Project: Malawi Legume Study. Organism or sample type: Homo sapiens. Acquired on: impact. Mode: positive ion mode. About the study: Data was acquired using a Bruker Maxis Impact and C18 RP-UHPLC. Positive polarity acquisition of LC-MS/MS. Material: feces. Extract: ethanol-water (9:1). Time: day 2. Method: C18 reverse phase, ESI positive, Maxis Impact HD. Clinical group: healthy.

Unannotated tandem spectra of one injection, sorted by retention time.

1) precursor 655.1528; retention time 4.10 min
87.046 [166]
89.061 [897]
124.083 [180]
133.088 [999]
134.089 [124]
144.083 [131]
146.097 [176]
155.102 [316]
168.108 [126]
177.115 [401]
199.128 [328]
221.142 [337]
243.154 [144]
265.164 [202]

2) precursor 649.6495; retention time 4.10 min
89.060 [802]
102.070 [268]
124.082 [135]
133.088 [999]
146.100 [202]
166.094 [230]
177.117 [598]
188.106 [309]
190.122 [261]
210.117 [204]
221.142 [256]
243.155 [228]
254.147 [199]
298.178 [202]

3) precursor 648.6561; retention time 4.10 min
80.056 [211]
89.061 [795]
113.063 [125]
117.092 [206]
124.083 [220]
133.087 [999]
146.094 [158]
168.109 [236]
177.115 [378]
178.118 [160]
199.128 [211]
221.143 [192]
276.156 [169]
287.171 [183]

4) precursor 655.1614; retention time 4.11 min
80.056 [119]
89.061 [614]
102.069 [196]
117.094 [109]
124.083 [334]
133.088 [999]
146.096 [257]
155.102 [325]
168.110 [156]
177.115 [609]
188.107 [105]
199.129 [424]
221.143 [336]
243.154 [213]

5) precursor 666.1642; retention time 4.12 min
80.056 [287]
87.047 [139]
89.061 [999]
102.069 [245]
124.084 [373]
133.088 [853]
146.096 [205]
155.102 [230]
177.115 [758]
188.107 [169]
199.132 [264]
221.143 [293]
243.153 [130]
265.174 [162]

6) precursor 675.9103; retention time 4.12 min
87.044 [187]
89.061 [880]
102.067 [200]
124.082 [366]
131.072 [107]
133.088 [999]
144.082 [210]
177.113 [621]
188.106 [183]
221.142 [109]
254.145 [209]
265.150 [141]
353.220 [139]
569.332 [122]

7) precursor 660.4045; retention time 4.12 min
89.061 [748]
124.082 [455]
131.073 [201]
133.088 [999]
144.077 [195]
155.099 [225]
166.090 [234]
177.116 [689]
199.128 [260]
221.120 [251]
221.141 [526]
232.134 [299]
254.144 [293]
301.851 [236]

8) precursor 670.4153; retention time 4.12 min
87.045 [167]
89.061 [999]
102.069 [254]
124.084 [261]
133.087 [895]
146.097 [355]
155.104 [428]
177.115 [405]
188.105 [384]
190.126 [244]
199.134 [244]
221.141 [223]
243.154 [284]
276.157 [159]

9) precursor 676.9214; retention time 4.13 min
80.056 [156]
87.045 [180]
89.061 [999]
102.069 [196]
124.083 [237]
133.088 [956]
146.097 [260]
155.102 [232]
168.109 [183]
177.115 [843]
199.131 [202]
221.142 [298]
243.159 [222]
265.167 [135]

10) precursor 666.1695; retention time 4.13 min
80.058 [264]
87.044 [293]
89.060 [669]
102.069 [247]
124.081 [181]
133.087 [999]
146.098 [270]
155.101 [152]
168.108 [133]
177.117 [756]
190.121 [133]
199.128 [496]
221.143 [259]
265.168 [191]

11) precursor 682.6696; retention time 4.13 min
87.045 [239]
89.061 [819]
117.093 [199]
124.084 [312]
133.089 [999]
166.094 [134]
177.115 [752]
188.107 [327]
210.123 [141]
221.142 [386]
232.137 [148]
243.153 [141]
265.171 [142]
301.853 [184]

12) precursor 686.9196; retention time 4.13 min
87.046 [228]
89.061 [769]
102.071 [130]
124.083 [433]
133.087 [999]
134.091 [163]
144.078 [170]
146.097 [191]
166.094 [159]
177.115 [810]
199.130 [147]
210.124 [127]
221.142 [531]
243.153 [162]

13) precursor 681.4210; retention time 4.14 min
87.045 [220]
89.061 [544]
102.070 [274]
117.093 [158]
124.083 [243]
133.087 [999]
144.078 [218]
146.094 [227]
155.101 [222]
168.110 [183]
177.115 [559]
188.106 [276]
221.141 [285]
232.133 [161]

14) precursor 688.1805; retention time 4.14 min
87.046 [120]
89.061 [662]
102.069 [170]
117.092 [145]
124.083 [183]
133.087 [999]
146.097 [240]
155.100 [217]
168.113 [128]
177.115 [569]
199.128 [205]
221.143 [383]
243.159 [217]
265.168 [111]

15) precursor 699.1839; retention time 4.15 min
80.057 [149]
87.044 [182]
89.061 [999]
102.070 [192]
124.084 [170]
133.088 [885]
134.092 [164]
146.096 [281]
155.099 [170]
177.115 [719]
199.131 [395]
221.141 [303]
243.157 [320]
265.168 [258]

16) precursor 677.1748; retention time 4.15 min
87.044 [409]
89.061 [900]
102.070 [434]
124.083 [656]
133.089 [999]
146.097 [462]
155.101 [444]
177.114 [431]
190.122 [159]
199.130 [381]
221.142 [510]
243.154 [300]
265.174 [164]
309.203 [174]

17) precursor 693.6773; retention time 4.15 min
87.046 [346]
89.062 [999]
102.070 [298]
124.085 [249]
131.073 [153]
133.088 [710]
144.080 [145]
146.097 [262]
166.091 [165]
177.115 [604]
188.109 [148]
199.130 [353]
221.142 [528]
243.153 [167]

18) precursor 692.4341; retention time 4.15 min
87.044 [232]
89.061 [999]
102.071 [207]
117.094 [178]
124.082 [270]
133.088 [566]
146.094 [244]
155.103 [151]
168.110 [248]
177.114 [473]
190.126 [200]
221.143 [171]
243.160 [171]
265.174 [187]

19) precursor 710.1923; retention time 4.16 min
80.056 [176]
87.046 [166]
89.060 [885]
102.069 [193]
124.081 [216]
133.088 [999]
146.095 [159]
155.101 [161]
168.110 [202]
177.114 [836]
199.129 [282]
221.142 [532]
243.155 [290]
265.169 [251]

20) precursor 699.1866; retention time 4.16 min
80.055 [144]
87.046 [180]
89.061 [752]
102.068 [137]
124.083 [294]
133.088 [999]
144.078 [94]
146.095 [98]
155.101 [201]
168.110 [172]
177.114 [588]
199.128 [126]
221.144 [340]
243.154 [142]

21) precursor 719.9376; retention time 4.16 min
80.055 [149]
87.046 [137]
89.061 [915]
102.069 [154]
117.093 [148]
124.082 [337]
133.088 [999]
146.094 [195]
166.092 [176]
168.110 [137]
177.115 [525]
188.103 [183]
221.142 [213]
265.168 [151]

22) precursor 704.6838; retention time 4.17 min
89.062 [999]
102.071 [300]
115.076 [112]
124.083 [435]
133.088 [837]
164.110 [127]
166.095 [134]
177.113 [500]
188.104 [188]
210.123 [113]
221.144 [408]
232.134 [125]
265.168 [136]
314.875 [163]

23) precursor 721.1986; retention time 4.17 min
87.045 [253]
89.061 [886]
102.069 [292]
117.093 [145]
124.082 [245]
133.088 [999]
146.095 [211]
155.100 [339]
168.108 [353]
175.102 [137]
177.115 [778]
190.123 [181]
199.129 [383]
221.142 [496]

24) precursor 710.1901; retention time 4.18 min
80.056 [428]
87.046 [191]
89.061 [630]
102.069 [336]
124.081 [291]
133.087 [999]
146.097 [314]
155.098 [227]
166.093 [163]
168.105 [163]
177.114 [629]
199.130 [253]
221.141 [328]
243.153 [315]

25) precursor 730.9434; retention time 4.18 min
80.056 [228]
87.045 [220]
89.061 [999]
102.068 [310]
124.083 [241]
131.069 [117]
133.087 [887]
146.094 [217]
155.099 [199]
175.091 [121]
177.114 [540]
199.130 [280]
221.139 [371]
243.156 [228]

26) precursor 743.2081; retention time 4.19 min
80.055 [141]
87.045 [207]
89.061 [696]
102.070 [184]
117.092 [154]
124.082 [278]
133.087 [999]
146.095 [253]
155.099 [193]
177.114 [599]
199.127 [237]
221.141 [386]
243.156 [175]
265.169 [205]

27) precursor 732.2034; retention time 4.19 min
80.055 [129]
87.045 [194]
89.061 [812]
102.069 [236]
124.082 [219]
133.087 [999]
144.077 [133]
146.097 [263]
155.101 [193]
168.109 [308]
177.115 [775]
190.122 [155]
221.140 [340]
265.171 [184]

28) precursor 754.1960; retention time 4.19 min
87.044 [110]
89.061 [606]
102.069 [119]
117.093 [103]
124.083 [201]
133.087 [999]
146.096 [108]
155.104 [126]
177.114 [500]
199.129 [169]
221.141 [284]
243.154 [127]
265.172 [162]
754.185 [191]

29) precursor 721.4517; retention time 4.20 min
80.056 [304]
87.044 [246]
89.060 [999]
90.067 [145]
133.089 [898]
175.096 [179]
177.115 [854]
188.107 [220]
199.130 [280]
212.136 [175]
221.141 [350]
243.149 [322]
265.166 [145]
309.200 [145]

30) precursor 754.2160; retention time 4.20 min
87.044 [272]
89.060 [754]
102.069 [192]
113.061 [108]
117.091 [101]
124.082 [238]
133.087 [999]
146.094 [346]
155.101 [288]
177.114 [657]
199.127 [305]
221.140 [257]
243.154 [206]
265.166 [181]

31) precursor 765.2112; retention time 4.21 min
80.055 [191]
87.045 [206]
89.060 [810]
102.069 [176]
124.082 [351]
133.086 [999]
146.096 [235]
155.103 [180]
166.091 [140]
177.114 [738]
199.127 [428]
221.141 [344]
243.153 [218]
265.168 [178]

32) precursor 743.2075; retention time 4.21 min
80.056 [127]
87.046 [228]
89.060 [838]
102.068 [273]
117.094 [182]
124.082 [152]
133.087 [999]
146.095 [232]
155.103 [136]
177.114 [751]
199.128 [272]
221.143 [565]
265.166 [198]
287.178 [131]

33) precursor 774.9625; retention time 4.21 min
87.045 [142]
89.060 [700]
102.069 [145]
124.082 [203]
133.087 [999]
146.095 [116]
155.100 [156]
166.093 [203]
177.114 [527]
199.126 [105]
221.142 [195]
243.154 [178]
265.165 [180]
774.958 [117]

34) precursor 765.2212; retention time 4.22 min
87.045 [182]
89.060 [789]
102.070 [137]
124.082 [182]
131.071 [115]
133.087 [999]
146.097 [206]
155.102 [245]
177.114 [665]
199.127 [276]
212.135 [123]
221.142 [375]
243.153 [202]
265.167 [211]

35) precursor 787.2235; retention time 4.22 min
87.046 [135]
89.059 [786]
102.069 [167]
117.091 [133]
124.081 [227]
133.086 [999]
144.079 [130]
146.094 [307]
166.089 [130]
177.113 [648]
221.141 [316]
243.153 [165]
265.166 [161]
309.195 [133]

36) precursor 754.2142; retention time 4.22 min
87.046 [434]
89.060 [840]
102.067 [310]
117.091 [180]
124.083 [127]
133.085 [999]
146.092 [344]
155.102 [180]
177.115 [697]
199.132 [226]
219.124 [146]
221.140 [382]
243.153 [296]
309.199 [132]

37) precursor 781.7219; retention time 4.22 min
87.045 [175]
89.060 [818]
102.068 [192]
124.082 [270]
133.087 [999]
144.079 [191]
146.095 [168]
166.091 [162]
177.113 [507]
190.119 [180]
199.126 [170]
221.141 [222]
243.152 [162]
265.164 [147]

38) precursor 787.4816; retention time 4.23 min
87.044 [215]
89.060 [882]
102.069 [132]
117.091 [235]
124.081 [175]
133.086 [999]
146.094 [254]
155.101 [289]
168.109 [163]
177.113 [945]
199.127 [373]
221.140 [489]
243.154 [292]
265.167 [215]

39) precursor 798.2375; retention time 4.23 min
80.055 [139]
87.044 [302]
89.060 [853]
102.067 [159]
124.081 [290]
133.086 [999]
146.094 [211]
166.090 [182]
175.097 [138]
177.113 [825]
199.126 [332]
221.140 [542]
243.152 [274]
265.166 [253]

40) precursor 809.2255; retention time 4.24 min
89.059 [584]
102.068 [137]
117.092 [141]
124.081 [192]
131.070 [110]
133.086 [999]
146.094 [209]
155.100 [116]
168.109 [125]
177.111 [428]
199.125 [141]
221.137 [240]
243.153 [227]
809.214 [143]

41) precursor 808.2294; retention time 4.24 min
87.044 [126]
89.060 [999]
102.069 [145]
124.081 [146]
133.086 [876]
146.095 [197]
155.098 [181]
166.091 [122]
177.113 [906]
199.126 [202]
221.139 [360]
243.153 [223]
265.164 [257]
309.195 [145]

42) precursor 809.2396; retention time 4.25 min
87.044 [202]
89.059 [845]
102.067 [191]
124.079 [247]
133.085 [999]
146.093 [198]
155.098 [181]
168.106 [314]
177.111 [786]
199.125 [295]
221.136 [444]
243.152 [194]
265.160 [168]
309.185 [175]

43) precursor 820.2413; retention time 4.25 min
80.054 [211]
87.044 [256]
89.060 [659]
102.068 [271]
117.091 [142]
124.081 [235]
133.085 [999]
146.094 [134]
155.098 [148]
177.111 [612]
199.124 [227]
221.140 [366]
243.151 [284]
265.163 [250]

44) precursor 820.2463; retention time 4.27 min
87.044 [339]
89.059 [999]
102.067 [252]
117.091 [261]
133.085 [905]
146.094 [311]
168.104 [166]
177.111 [617]
199.121 [211]
221.136 [411]
243.149 [186]
265.163 [287]
309.188 [263]
818.708 [177]

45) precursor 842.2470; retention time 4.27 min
80.054 [200]
87.044 [142]
89.059 [846]
102.067 [222]
117.090 [206]
124.080 [259]
133.085 [999]
146.092 [163]
177.111 [611]
199.123 [160]
221.137 [496]
243.151 [239]
265.162 [263]
309.190 [148]

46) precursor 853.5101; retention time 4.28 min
89.059 [622]
102.069 [122]
117.090 [145]
124.079 [165]
133.085 [999]
146.094 [151]
155.099 [162]
177.111 [736]
199.124 [174]
212.132 [116]
221.137 [431]
243.150 [253]
265.164 [211]
309.191 [138]

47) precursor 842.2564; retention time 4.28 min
80.054 [157]
87.042 [118]
89.059 [891]
102.067 [116]
117.090 [144]
124.082 [168]
131.068 [118]
133.085 [999]
177.112 [554]
190.120 [157]
221.140 [367]
243.151 [227]
265.164 [205]
287.177 [122]

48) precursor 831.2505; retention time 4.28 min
80.054 [186]
87.044 [164]
89.059 [999]
102.067 [244]
124.080 [294]
133.085 [984]
146.093 [225]
155.099 [136]
168.107 [137]
177.112 [442]
212.130 [120]
221.138 [260]
243.152 [222]
265.163 [192]

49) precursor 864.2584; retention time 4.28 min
87.043 [137]
89.058 [724]
117.090 [154]
124.079 [125]
131.071 [125]
133.085 [999]
146.092 [231]
168.106 [195]
177.111 [766]
199.126 [209]
221.138 [356]
243.152 [264]
265.164 [157]
309.192 [205]

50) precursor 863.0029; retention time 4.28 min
89.059 [775]
102.067 [134]
117.091 [214]
124.080 [234]
133.085 [999]
146.093 [176]
155.098 [209]
177.112 [566]
199.124 [330]
221.137 [435]
243.152 [318]
265.164 [313]
309.188 [181]
863.000 [199]

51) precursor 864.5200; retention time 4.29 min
87.043 [159]
89.059 [598]
117.091 [183]
124.079 [164]
133.085 [999]
146.093 [159]
155.099 [154]
177.111 [655]
190.121 [119]
199.125 [229]
221.136 [372]
243.149 [221]
265.163 [314]
309.189 [132]

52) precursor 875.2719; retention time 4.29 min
87.043 [179]
89.059 [716]
102.067 [170]
117.091 [200]
124.081 [283]
133.085 [999]
146.093 [219]
155.099 [125]
177.112 [532]
190.118 [152]
221.137 [353]
243.153 [236]
265.163 [189]
309.187 [116]

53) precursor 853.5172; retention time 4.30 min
80.056 [128]
87.043 [247]
89.059 [803]
124.080 [251]
133.085 [999]
146.097 [156]
177.110 [680]
190.121 [235]
199.126 [186]
221.139 [330]
243.150 [146]
265.163 [319]
287.174 [177]
309.189 [127]

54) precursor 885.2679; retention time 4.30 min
80.054 [162]
87.043 [213]
89.059 [794]
102.068 [160]
113.057 [165]
124.082 [246]
133.085 [999]
146.093 [226]
161.117 [184]
177.112 [628]
221.138 [354]
243.150 [260]
265.163 [215]
885.264 [201]

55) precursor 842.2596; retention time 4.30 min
87.043 [293]
89.059 [711]
124.080 [178]
133.084 [999]
155.099 [232]
168.109 [156]
177.111 [639]
199.128 [269]
212.134 [137]
221.138 [221]
243.151 [173]
265.166 [247]
280.173 [175]
811.470 [143]

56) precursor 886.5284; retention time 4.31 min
87.041 [228]
89.059 [783]
102.066 [152]
117.088 [167]
124.079 [202]
133.084 [999]
155.097 [216]
161.114 [141]
168.107 [180]
177.111 [812]
199.123 [200]
221.134 [431]
243.150 [280]
265.163 [241]

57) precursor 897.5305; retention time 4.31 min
87.043 [201]
89.058 [871]
117.089 [296]
124.080 [268]
133.084 [999]
146.091 [190]
168.104 [170]
175.096 [202]
177.110 [853]
199.123 [259]
221.135 [407]
243.151 [195]
265.161 [393]
896.016 [201]

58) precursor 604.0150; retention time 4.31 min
80.054 [202]
87.043 [153]
89.059 [793]
102.066 [283]
124.079 [423]
133.084 [999]
144.075 [116]
146.092 [353]
155.097 [252]
166.089 [123]
168.105 [175]
177.110 [657]
199.124 [180]
221.135 [262]

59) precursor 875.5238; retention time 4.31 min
87.042 [212]
89.059 [787]
117.089 [131]
124.080 [237]
133.085 [999]
146.091 [301]
155.100 [136]
168.104 [194]
177.110 [774]
199.123 [188]
221.137 [319]
254.138 [117]
265.163 [217]
287.174 [131]

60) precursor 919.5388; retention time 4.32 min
87.042 [204]
89.058 [695]
124.079 [148]
133.083 [999]
146.091 [132]
177.107 [821]
199.121 [250]
221.136 [416]
243.148 [231]
265.160 [304]
309.184 [133]
916.777 [131]
917.772 [185]
918.022 [229]
